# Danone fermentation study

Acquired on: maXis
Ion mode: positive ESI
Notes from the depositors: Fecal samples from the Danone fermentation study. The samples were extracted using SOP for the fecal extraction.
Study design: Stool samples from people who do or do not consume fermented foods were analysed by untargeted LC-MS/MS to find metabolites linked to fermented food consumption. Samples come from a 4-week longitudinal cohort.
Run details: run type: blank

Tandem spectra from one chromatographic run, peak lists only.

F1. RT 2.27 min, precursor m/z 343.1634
ion 77.039: 3 | ion 105.034: 18 | ion 106.038: 5 | ion 123.040: 4 | ion 148.112: 3 | ion 163.075: 100 | ion 164.077: 10 | ion 171.042: 2 | ion 171.061: 3 | ion 215.009: 2 | ion 216.973: 2 | ion 217.911: 2 | ion 222.986: 3 | ion 236.983: 2 | ion 261.003: 2 | ion 266.004: 2 | ion 269.880: 2 | ion 272.002: 4 | ion 284.005: 4 | ion 291.057: 2 | ion 307.326: 2 | ion 313.215: 3 | ion 321.117: 2 | ion 341.065: 3 | ion 341.189: 3

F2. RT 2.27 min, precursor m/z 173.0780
ion 98.103: 11 | ion 104.008: 7 | ion 109.102: 10 | ion 111.078: 11 | ion 116.108: 10 | ion 125.982: 6 | ion 126.947: 9 | ion 131.995: 9 | ion 134.034: 8 | ion 140.052: 12 | ion 150.018: 13 | ion 158.985: 12 | ion 173.078: 100

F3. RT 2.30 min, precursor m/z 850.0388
ion 83.018: 4 | ion 180.066: 4 | ion 237.914: 4 | ion 247.933: 6 | ion 254.949: 5 | ion 299.116: 3 | ion 319.931: 4 | ion 334.881: 4 | ion 359.957: 4 | ion 373.945: 4 | ion 418.250: 3 | ion 440.723: 3 | ion 469.045: 3 | ion 523.946: 3 | ion 528.884: 4 | ion 543.953: 6 | ion 546.588: 6 | ion 552.010: 3 | ion 563.960: 4 | ion 578.638: 3 | ion 583.989: 4 | ion 592.816: 3 | ion 647.573: 3 | ion 675.872: 4 | ion 675.983: 17 | ion 676.035: 4 | ion 695.999: 5 | ion 714.627: 3 | ion 729.999: 4 | ion 765.948: 4 | ion 807.876: 3 | ion 808.002: 100 | ion 808.907: 3 | ion 809.001: 26 | ion 825.346: 4 | ion 850.045: 40

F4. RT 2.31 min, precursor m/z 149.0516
ion 87.044: 13 | ion 89.062: 6 | ion 104.984: 6 | ion 105.011: 9 | ion 105.034: 100 | ion 106.039: 7 | ion 121.028: 13 | ion 122.023: 9 | ion 126.023: 16 | ion 126.977: 10 | ion 128.020: 6 | ion 132.006: 14 | ion 147.047: 7

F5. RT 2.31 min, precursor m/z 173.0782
ion 83.007: 5 | ion 84.960: 4 | ion 90.901: 6 | ion 130.062: 10 | ion 131.966: 7 | ion 132.004: 8 | ion 141.090: 5 | ion 146.999: 7 | ion 147.084: 7 | ion 149.944: 7 | ion 150.013: 10 | ion 155.111: 10 | ion 173.079: 100

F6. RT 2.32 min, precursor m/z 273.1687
ion 81.068: 5 | ion 86.095: 7 | ion 105.035: 6 | ion 107.067: 8 | ion 123.116: 6 | ion 140.138: 7 | ion 157.008: 5 | ion 157.948: 7 | ion 160.102: 8 | ion 163.147: 6 | ion 164.119: 7 | ion 166.993: 9 | ion 168.085: 10 | ion 206.988: 7 | ion 215.053: 8 | ion 225.166: 9 | ion 231.157: 11 | ion 233.107: 6 | ion 239.146: 10 | ion 248.921: 8 | ion 249.101: 8 | ion 251.040: 6 | ion 263.092: 11 | ion 269.043: 14 | ion 273.166: 100

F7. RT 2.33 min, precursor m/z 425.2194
ion 162.982: 100 | ion 173.128: 39 | ion 185.081: 67 | ion 192.037: 61 | ion 203.017: 35 | ion 231.050: 41 | ion 241.015: 33 | ion 250.876: 82 | ion 278.850: 39 | ion 289.952: 41 | ion 309.129: 35 | ion 324.960: 67 | ion 331.191: 67 | ion 337.012: 39 | ion 365.192: 78 | ion 367.199: 51 | ion 373.031: 31 | ion 384.824: 47 | ion 401.173: 51 | ion 407.135: 47 | ion 415.466: 37 | ion 422.855: 35 | ion 423.206: 51

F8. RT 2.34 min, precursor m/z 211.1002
ion 84.932: 9 | ion 85.099: 9 | ion 105.032: 36 | ion 116.997: 5 | ion 135.010: 5 | ion 149.030: 11 | ion 149.061: 100 | ion 150.064: 25 | ion 169.060: 7 | ion 175.101: 9 | ion 176.001: 7 | ion 186.994: 9 | ion 187.028: 5 | ion 195.117: 4 | ion 197.010: 7

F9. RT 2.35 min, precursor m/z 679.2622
ion 105.032: 4 | ion 150.999: 8 | ion 313.882: 5 | ion 317.991: 7 | ion 322.862: 4 | ion 337.108: 66 | ion 338.123: 14 | ion 340.115: 5 | ion 346.982: 4 | ion 354.857: 4 | ion 355.347: 5 | ion 357.030: 5 | ion 364.179: 4 | ion 365.080: 7 | ion 365.137: 100 | ion 366.138: 22 | ion 391.150: 6 | ion 397.075: 6 | ion 403.016: 6 | ion 452.818: 5 | ion 467.148: 5 | ion 476.199: 4 | ion 498.351: 5 | ion 501.043: 6 | ion 524.795: 6 | ion 538.672: 5 | ion 561.412: 6 | ion 570.862: 5 | ion 588.902: 6 | ion 597.934: 22 | ion 598.910: 5 | ion 599.955: 6 | ion 622.497: 4 | ion 631.029: 4 | ion 639.997: 6 | ion 642.037: 5

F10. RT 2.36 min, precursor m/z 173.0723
ion 90.965: 63 | ion 99.000: 54 | ion 101.023: 84 | ion 102.087: 56 | ion 103.039: 51 | ion 104.007: 51 | ion 116.054: 67 | ion 127.094: 44 | ion 131.993: 77 | ion 139.073: 81 | ion 149.940: 47 | ion 150.017: 63 | ion 155.109: 100 | ion 161.089: 47 | ion 167.956: 40

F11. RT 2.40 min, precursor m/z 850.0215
ion 81.033: 5 | ion 175.991: 3 | ion 185.947: 2 | ion 203.960: 4 | ion 211.100: 3 | ion 212.924: 5 | ion 227.930: 3 | ion 243.935: 4 | ion 247.937: 3 | ion 288.202: 4 | ion 317.936: 3 | ion 319.932: 5 | ion 335.934: 3 | ion 340.925: 3 | ion 388.987: 3 | ion 416.913: 3 | ion 421.872: 3 | ion 431.945: 4 | ion 523.958: 5 | ion 543.949: 3 | ion 552.469: 2 | ion 583.984: 5 | ion 610.733: 3 | ion 655.973: 7 | ion 675.962: 7 | ion 675.991: 7 | ion 676.986: 4 | ion 683.012: 3 | ion 694.006: 4 | ion 715.009: 4 | ion 750.810: 4 | ion 808.001: 100 | ion 809.004: 24 | ion 809.061: 3 | ion 810.004: 6 | ion 843.701: 4

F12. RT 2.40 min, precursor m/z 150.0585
ion 89.060: 11 | ion 97.005: 9 | ion 105.034: 100 | ion 106.054: 15 | ion 107.088: 8 | ion 128.021: 11 | ion 140.028: 7

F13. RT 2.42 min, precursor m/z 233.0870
ion 87.059: 22 | ion 131.023: 22 | ion 138.990: 35 | ion 141.997: 43 | ion 160.003: 43 | ion 163.032: 28 | ion 173.081: 26 | ion 174.075: 38 | ion 178.008: 42 | ion 187.986: 38 | ion 188.084: 41 | ion 190.848: 24 | ion 197.012: 76 | ion 198.018: 49 | ion 201.010: 36 | ion 207.130: 30 | ion 209.067: 100 | ion 213.045: 34 | ion 217.099: 41

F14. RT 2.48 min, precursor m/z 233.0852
ion 81.069: 83 | ion 111.041: 48 | ion 136.933: 44 | ion 177.014: 100 | ion 181.043: 50 | ion 195.020: 93 | ion 198.894: 37 | ion 207.053: 35 | ion 209.051: 63 | ion 215.174: 76 | ion 216.024: 37 | ion 217.099: 100 | ion 218.067: 80

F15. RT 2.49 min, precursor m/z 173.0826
ion 130.085: 7 | ion 134.006: 7 | ion 136.119: 6 | ion 136.932: 7 | ion 145.012: 6 | ion 150.016: 21 | ion 157.024: 9 | ion 170.988: 5 | ion 173.079: 100

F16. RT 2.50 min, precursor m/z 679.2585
ion 163.075: 3 | ion 173.077: 5 | ion 239.880: 5 | ion 270.174: 5 | ion 294.816: 4 | ion 297.934: 6 | ion 307.366: 4 | ion 327.113: 4 | ion 337.105: 46 | ion 338.062: 4 | ion 338.112: 21 | ion 339.115: 7 | ion 343.171: 5 | ion 365.135: 100 | ion 366.142: 19 | ion 411.186: 4 | ion 440.828: 3 | ion 443.157: 4 | ion 495.974: 3 | ion 499.460: 4 | ion 512.410: 4 | ion 515.163: 4 | ion 521.945: 3 | ion 523.139: 4 | ion 544.939: 3 | ion 576.120: 5 | ion 579.854: 4 | ion 581.543: 4 | ion 590.941: 5 | ion 593.385: 3 | ion 597.935: 11 | ion 598.005: 5 | ion 625.709: 3 | ion 632.361: 3 | ion 639.997: 10 | ion 659.028: 4

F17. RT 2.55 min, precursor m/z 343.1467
ion 105.033: 21 | ion 106.041: 3 | ion 149.057: 3 | ion 163.076: 100 | ion 163.167: 5 | ion 164.079: 15 | ion 183.006: 2 | ion 200.931: 2 | ion 229.066: 2 | ion 238.163: 2 | ion 240.100: 2 | ion 243.083: 6 | ion 250.126: 2 | ion 258.058: 3 | ion 265.152: 2 | ion 265.245: 3 | ion 269.068: 4 | ion 273.123: 4 | ion 301.091: 3 | ion 306.246: 3 | ion 309.325: 3 | ion 325.202: 2 | ion 326.131: 2 | ion 334.154: 3 | ion 341.056: 2 | ion 343.150: 6

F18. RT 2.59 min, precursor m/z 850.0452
ion 111.973: 3 | ion 125.990: 3 | ion 183.954: 4 | ion 227.001: 3 | ion 228.926: 5 | ion 230.144: 3 | ion 245.936: 3 | ion 268.920: 3 | ion 319.937: 4 | ion 320.917: 5 | ion 337.111: 5 | ion 340.913: 3 | ion 388.974: 4 | ion 390.761: 4 | ion 404.935: 3 | ion 425.952: 3 | ion 441.997: 3 | ion 454.107: 3 | ion 454.959: 3 | ion 543.954: 11 | ion 546.844: 3 | ion 563.966: 5 | ion 591.872: 3 | ion 635.967: 4 | ion 675.972: 16 | ion 676.986: 6 | ion 697.016: 4 | ion 705.010: 4 | ion 765.940: 4 | ion 766.713: 5 | ion 808.001: 100 | ion 808.886: 3 | ion 809.000: 21 | ion 810.996: 3 | ion 818.108: 3 | ion 850.051: 32

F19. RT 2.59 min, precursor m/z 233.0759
ion 84.959: 3 | ion 105.032: 4 | ion 109.098: 3 | ion 134.997: 5 | ion 147.031: 4 | ion 168.974: 4 | ion 173.082: 4 | ion 175.011: 4 | ion 188.975: 4 | ion 189.002: 4 | ion 193.928: 10 | ion 194.933: 5 | ion 197.110: 4 | ion 209.063: 8 | ion 215.019: 3 | ion 217.107: 3 | ion 223.063: 4 | ion 233.077: 100

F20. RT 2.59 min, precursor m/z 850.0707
ion 138.059: 3 | ion 162.017: 2 | ion 175.985: 2 | ion 227.938: 3 | ion 234.968: 3 | ion 245.944: 3 | ion 248.915: 3 | ion 319.933: 2 | ion 359.951: 4 | ion 365.138: 2 | ion 406.986: 3 | ion 407.778: 2 | ion 411.946: 3 | ion 430.953: 3 | ion 431.949: 4 | ion 451.944: 2 | ion 468.956: 2 | ion 472.960: 3 | ion 473.876: 3 | ion 542.520: 3 | ion 543.002: 2 | ion 543.953: 3 | ion 544.071: 3 | ion 633.893: 2 | ion 655.978: 7 | ion 675.271: 2 | ion 675.980: 13 | ion 679.883: 2 | ion 693.277: 3 | ion 737.172: 3 | ion 740.844: 2 | ion 765.971: 7 | ion 790.489: 3 | ion 807.356: 3 | ion 807.997: 100 | ion 808.998: 11

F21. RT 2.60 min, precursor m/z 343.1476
ion 84.946: 2 | ion 99.028: 2 | ion 105.033: 27 | ion 114.972: 2 | ion 115.055: 2 | ion 141.029: 4 | ion 141.173: 3 | ion 142.939: 1 | ion 145.101: 2 | ion 163.007: 2 | ion 163.076: 100 | ion 164.079: 16 | ion 165.080: 2 | ion 169.087: 1 | ion 171.068: 2 | ion 191.049: 2 | ion 197.029: 2 | ion 201.087: 3 | ion 205.066: 2 | ion 208.121: 2 | ion 226.043: 2 | ion 233.078: 2 | ion 253.245: 2 | ion 254.020: 2 | ion 256.019: 2 | ion 259.088: 1 | ion 267.061: 2 | ion 272.035: 2 | ion 295.155: 2 | ion 307.230: 2 | ion 314.206: 1 | ion 315.140: 2 | ion 326.227: 2 | ion 328.959: 2 | ion 341.103: 1 | ion 341.263: 5

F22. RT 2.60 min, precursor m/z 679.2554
ion 150.067: 5 | ion 163.077: 5 | ion 176.925: 3 | ion 216.102: 7 | ion 261.025: 6 | ion 310.937: 6 | ion 329.200: 6 | ion 337.104: 68 | ion 338.108: 9 | ion 338.146: 3 | ion 338.924: 4 | ion 365.074: 3 | ion 365.136: 100 | ion 366.145: 24 | ion 366.835: 4 | ion 367.150: 3 | ion 382.899: 4 | ion 409.045: 6 | ion 416.806: 6 | ion 425.241: 4 | ion 433.203: 5 | ion 465.938: 4 | ion 485.848: 5 | ion 489.956: 3 | ion 494.925: 3 | ion 518.797: 6 | ion 533.034: 4 | ion 551.021: 4 | ion 562.573: 9 | ion 578.943: 4 | ion 581.875: 3 | ion 597.943: 10 | ion 639.980: 10 | ion 652.168: 4 | ion 662.353: 4 | ion 676.992: 4

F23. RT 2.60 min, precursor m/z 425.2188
ion 82.028: 6 | ion 105.030: 11 | ion 143.121: 5 | ion 163.110: 6 | ion 180.991: 4 | ion 215.017: 4 | ion 237.051: 4 | ion 253.993: 5 | ion 275.118: 4 | ion 284.998: 5 | ion 294.065: 8 | ion 296.935: 5 | ion 318.878: 5 | ion 331.218: 6 | ion 338.840: 4 | ion 339.861: 5 | ion 347.016: 6 | ion 354.993: 4 | ion 360.036: 5 | ion 386.152: 8 | ion 390.018: 4 | ion 423.125: 5 | ion 425.216: 100

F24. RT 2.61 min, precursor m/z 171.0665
ion 88.014: 37 | ion 97.100: 100 | ion 102.966: 55 | ion 107.085: 43 | ion 117.048: 57 | ion 125.004: 55 | ion 126.094: 47 | ion 129.996: 31 | ion 130.060: 61 | ion 131.047: 71 | ion 153.052: 65 | ion 156.078: 41

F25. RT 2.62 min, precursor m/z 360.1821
ion 75.047: 1 | ion 105.034: 15 | ion 106.036: 3 | ion 151.073: 2 | ion 163.075: 100 | ion 164.040: 2 | ion 164.079: 16 | ion 165.076: 2 | ion 165.213: 1 | ion 171.059: 2 | ion 179.101: 2 | ion 185.071: 2 | ion 211.000: 1 | ion 211.243: 2 | ion 221.113: 2 | ion 267.051: 1 | ion 281.861: 2 | ion 292.956: 3 | ion 314.874: 1 | ion 317.152: 1 | ion 341.136: 1 | ion 356.988: 2

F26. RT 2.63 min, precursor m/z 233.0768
ion 81.068: 5 | ion 83.972: 4 | ion 102.974: 4 | ion 118.993: 5 | ion 149.005: 4 | ion 160.985: 4 | ion 173.081: 4 | ion 178.998: 4 | ion 188.953: 4 | ion 189.866: 5 | ion 190.990: 4 | ion 194.998: 5 | ion 197.148: 5 | ion 202.970: 5 | ion 213.110: 4 | ion 216.156: 4 | ion 217.024: 4 | ion 217.049: 4 | ion 217.108: 17 | ion 228.965: 5 | ion 233.081: 100

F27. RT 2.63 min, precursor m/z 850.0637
ion 129.048: 3 | ion 149.056: 3 | ion 164.958: 3 | ion 210.920: 3 | ion 215.971: 3 | ion 227.925: 3 | ion 245.026: 4 | ion 247.127: 3 | ion 247.927: 3 | ion 267.008: 3 | ion 319.928: 8 | ion 337.106: 4 | ion 352.061: 3 | ion 359.948: 3 | ion 369.974: 3 | ion 389.038: 4 | ion 393.006: 4 | ion 401.969: 3 | ion 432.991: 4 | ion 439.001: 3 | ion 439.393: 3 | ion 451.965: 4 | ion 513.653: 3 | ion 563.958: 4 | ion 583.969: 5 | ion 675.986: 8 | ion 692.981: 3 | ion 693.946: 3 | ion 694.008: 5 | ion 705.144: 3 | ion 773.915: 4 | ion 798.733: 4 | ion 807.927: 3 | ion 807.997: 100 | ion 809.014: 26 | ion 850.053: 34

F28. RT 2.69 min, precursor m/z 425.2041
ion 111.057: 71 | ion 165.025: 73 | ion 172.952: 46 | ion 178.944: 54 | ion 180.858: 66 | ion 180.988: 66 | ion 197.015: 49 | ion 214.933: 63 | ion 217.041: 49 | ion 232.982: 49 | ion 246.973: 51 | ion 253.882: 54 | ion 256.835: 78 | ion 263.128: 66 | ion 267.188: 54 | ion 269.058: 76 | ion 281.134: 100 | ion 296.876: 80 | ion 317.938: 51 | ion 341.016: 59 | ion 360.926: 98 | ion 365.028: 56 | ion 365.195: 85 | ion 379.990: 54 | ion 381.117: 56 | ion 423.064: 41 | ion 423.137: 39

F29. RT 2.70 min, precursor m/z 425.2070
ion 84.078: 5 | ion 105.032: 7 | ion 134.983: 6 | ion 138.090: 6 | ion 158.003: 4 | ion 164.983: 6 | ion 180.995: 8 | ion 185.076: 7 | ion 189.072: 6 | ion 190.964: 5 | ion 206.877: 6 | ion 218.954: 10 | ion 219.019: 6 | ion 241.070: 6 | ion 278.125: 6 | ion 281.135: 5 | ion 282.912: 6 | ion 294.993: 4 | ion 303.936: 6 | ion 320.902: 6 | ion 328.846: 6 | ion 335.147: 4 | ion 357.234: 4 | ion 361.072: 4 | ion 361.200: 5 | ion 364.369: 4 | ion 365.128: 4 | ion 365.196: 22 | ion 367.361: 8 | ion 375.017: 6 | ion 382.971: 7 | ion 384.022: 6 | ion 395.086: 8 | ion 399.026: 6 | ion 402.845: 5 | ion 425.212: 100

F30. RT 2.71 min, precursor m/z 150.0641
ion 95.048: 14 | ion 105.033: 100 | ion 106.039: 55 | ion 121.026: 33 | ion 122.020: 12 | ion 128.016: 12 | ion 132.000: 16 | ion 150.063: 82

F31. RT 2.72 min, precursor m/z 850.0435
ion 151.016: 2 | ion 185.951: 3 | ion 203.076: 2 | ion 236.957: 2 | ion 269.938: 2 | ion 300.149: 2 | ion 317.934: 2 | ion 319.920: 2 | ion 339.944: 3 | ion 360.818: 2 | ion 410.993: 2 | ion 418.970: 2 | ion 471.965: 4 | ion 543.982: 4 | ion 548.826: 2 | ion 563.972: 4 | ion 583.987: 2 | ion 675.981: 13 | ion 677.970: 3 | ion 687.546: 2 | ion 691.351: 2 | ion 694.988: 3 | ion 696.204: 2 | ion 706.961: 2 | ion 765.943: 3 | ion 766.958: 2 | ion 787.137: 3 | ion 800.402: 2 | ion 807.687: 2 | ion 807.841: 2 | ion 807.900: 6 | ion 807.999: 100 | ion 808.918: 2 | ion 809.002: 15 | ion 809.992: 5 | ion 850.044: 30

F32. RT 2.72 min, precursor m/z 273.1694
ion 75.042: 7 | ion 139.133: 6 | ion 140.987: 9 | ion 145.101: 9 | ion 146.976: 8 | ion 163.023: 7 | ion 164.113: 7 | ion 170.962: 8 | ion 174.985: 8 | ion 179.006: 8 | ion 180.020: 11 | ion 191.185: 9 | ion 211.141: 6 | ion 213.124: 8 | ion 214.895: 7 | ion 239.168: 6 | ion 259.066: 9 | ion 273.165: 100

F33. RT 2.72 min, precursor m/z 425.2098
ion 105.032: 6 | ion 162.973: 5 | ion 205.019: 7 | ion 229.899: 5 | ion 233.175: 5 | ion 237.053: 5 | ion 238.083: 5 | ion 267.990: 7 | ion 275.029: 6 | ion 281.135: 7 | ion 285.902: 6 | ion 287.114: 6 | ion 292.061: 10 | ion 293.123: 12 | ion 295.051: 9 | ion 304.879: 5 | ion 309.135: 5 | ion 310.113: 7 | ion 322.186: 6 | ion 325.345: 8 | ion 327.149: 5 | ion 335.823: 5 | ion 339.202: 5 | ion 346.987: 8 | ion 349.173: 8 | ion 350.930: 9 | ion 357.805: 5 | ion 375.000: 5 | ion 379.105: 7 | ion 382.119: 9 | ion 383.207: 5 | ion 396.281: 7 | ion 397.977: 6 | ion 402.372: 7 | ion 407.171: 6 | ion 425.215: 100

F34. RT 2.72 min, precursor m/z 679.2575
ion 149.062: 6 | ion 163.058: 5 | ion 167.076: 4 | ion 232.920: 3 | ion 233.981: 3 | ion 243.105: 3 | ion 293.163: 4 | ion 317.954: 3 | ion 337.102: 66 | ion 337.985: 3 | ion 338.067: 5 | ion 338.116: 9 | ion 365.135: 100 | ion 366.139: 13 | ion 366.699: 3 | ion 367.148: 3 | ion 371.098: 4 | ion 415.196: 5 | ion 440.933: 3 | ion 465.929: 4 | ion 466.487: 4 | ion 499.720: 3 | ion 508.934: 4 | ion 511.021: 4 | ion 542.580: 4 | ion 582.875: 6 | ion 595.339: 4 | ion 597.952: 12 | ion 598.097: 4 | ion 599.953: 4 | ion 601.677: 3 | ion 616.022: 3 | ion 622.707: 3 | ion 639.994: 4 | ion 640.060: 3 | ion 640.997: 4

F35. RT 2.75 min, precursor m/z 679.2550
ion 233.063: 5 | ion 244.937: 5 | ion 248.893: 4 | ion 279.077: 6 | ion 287.908: 7 | ion 337.106: 48 | ion 338.058: 5 | ion 338.107: 8 | ion 338.142: 5 | ion 339.106: 5 | ion 349.018: 4 | ion 355.039: 4 | ion 355.923: 3 | ion 357.945: 4 | ion 365.065: 4 | ion 365.091: 6 | ion 365.138: 100 | ion 366.138: 19 | ion 367.138: 4 | ion 387.059: 4 | ion 425.141: 3 | ion 467.502: 5 | ion 467.726: 4 | ion 477.434: 5 | ion 480.987: 4 | ion 485.432: 4 | ion 485.936: 5 | ion 507.520: 5 | ion 511.252: 4 | ion 521.178: 3 | ion 546.423: 4 | ion 557.985: 5 | ion 571.920: 5 | ion 599.927: 5 | ion 636.052: 5 | ion 639.989: 8

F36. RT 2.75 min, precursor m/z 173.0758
ion 101.060: 8 | ion 113.958: 6 | ion 116.968: 6 | ion 117.070: 10 | ion 132.001: 8 | ion 150.015: 13 | ion 151.023: 11 | ion 155.107: 15 | ion 173.079: 100

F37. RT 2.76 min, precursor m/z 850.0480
ion 175.989: 4 | ion 185.949: 3 | ion 212.919: 3 | ion 227.929: 3 | ion 245.943: 3 | ion 246.923: 3 | ion 250.909: 2 | ion 258.966: 2 | ion 292.104: 3 | ion 299.920: 3 | ion 342.921: 2 | ion 358.935: 3 | ion 403.939: 3 | ion 436.946: 2 | ion 449.835: 3 | ion 460.887: 2 | ion 469.963: 2 | ion 472.486: 2 | ion 508.049: 2 | ion 543.955: 3 | ion 563.966: 3 | ion 576.443: 2 | ion 602.871: 2 | ion 642.921: 2 | ion 655.901: 3 | ion 675.994: 12 | ion 677.825: 2 | ion 690.979: 2 | ion 713.210: 2 | ion 765.952: 4 | ion 807.094: 2 | ion 808.001: 100 | ion 808.870: 3 | ion 809.009: 11 | ion 847.417: 2 | ion 850.045: 27

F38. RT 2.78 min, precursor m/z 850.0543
ion 132.987: 4 | ion 135.004: 3 | ion 175.993: 5 | ion 189.939: 3 | ion 229.961: 2 | ion 233.080: 4 | ion 235.942: 3 | ion 248.918: 3 | ion 264.931: 3 | ion 299.924: 3 | ion 337.931: 3 | ion 341.984: 4 | ion 346.977: 3 | ion 348.979: 3 | ion 355.946: 3 | ion 359.935: 3 | ion 407.186: 3 | ion 439.003: 3 | ion 471.970: 3 | ion 498.937: 3 | ion 543.977: 6 | ion 563.967: 4 | ion 579.956: 3 | ion 583.972: 3 | ion 584.965: 3 | ion 635.989: 4 | ion 675.970: 6 | ion 676.027: 3 | ion 695.978: 6 | ion 712.019: 3 | ion 732.987: 3 | ion 765.939: 3 | ion 807.861: 3 | ion 807.999: 100 | ion 809.003: 20 | ion 810.005: 3

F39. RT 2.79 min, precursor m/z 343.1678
ion 83.090: 3 | ion 85.026: 2 | ion 105.034: 18 | ion 105.070: 2 | ion 106.034: 4 | ion 114.930: 2 | ion 125.062: 2 | ion 154.974: 2 | ion 162.198: 2 | ion 163.047: 3 | ion 163.076: 100 | ion 164.080: 11 | ion 164.179: 2 | ion 165.079: 2 | ion 169.159: 3 | ion 177.164: 2 | ion 186.088: 4 | ion 193.056: 2 | ion 195.035: 2 | ion 212.091: 2 | ion 215.936: 3 | ion 218.970: 2 | ion 225.958: 3 | ion 229.950: 2 | ion 231.904: 3 | ion 233.076: 2 | ion 235.083: 2 | ion 247.890: 2 | ion 251.075: 2 | ion 282.828: 1 | ion 283.025: 1 | ion 296.138: 2 | ion 314.095: 2 | ion 316.900: 2 | ion 341.156: 3 | ion 341.269: 4

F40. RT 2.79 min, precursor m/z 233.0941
ion 97.995: 26 | ion 105.031: 100 | ion 107.081: 23 | ion 130.015: 51 | ion 135.120: 29 | ion 141.957: 19 | ion 148.957: 30 | ion 160.028: 32 | ion 160.991: 31 | ion 161.131: 30 | ion 167.171: 44 | ion 170.914: 26 | ion 173.087: 32 | ion 175.113: 22 | ion 177.001: 25 | ion 180.142: 31 | ion 197.121: 56 | ion 198.015: 36 | ion 198.120: 24 | ion 201.065: 22 | ion 201.151: 24 | ion 205.071: 20 | ion 205.130: 19 | ion 209.009: 19 | ion 209.062: 54 | ion 209.102: 40 | ion 211.010: 42 | ion 212.951: 27 | ion 213.927: 18 | ion 215.023: 36 | ion 217.105: 79 | ion 229.019: 18
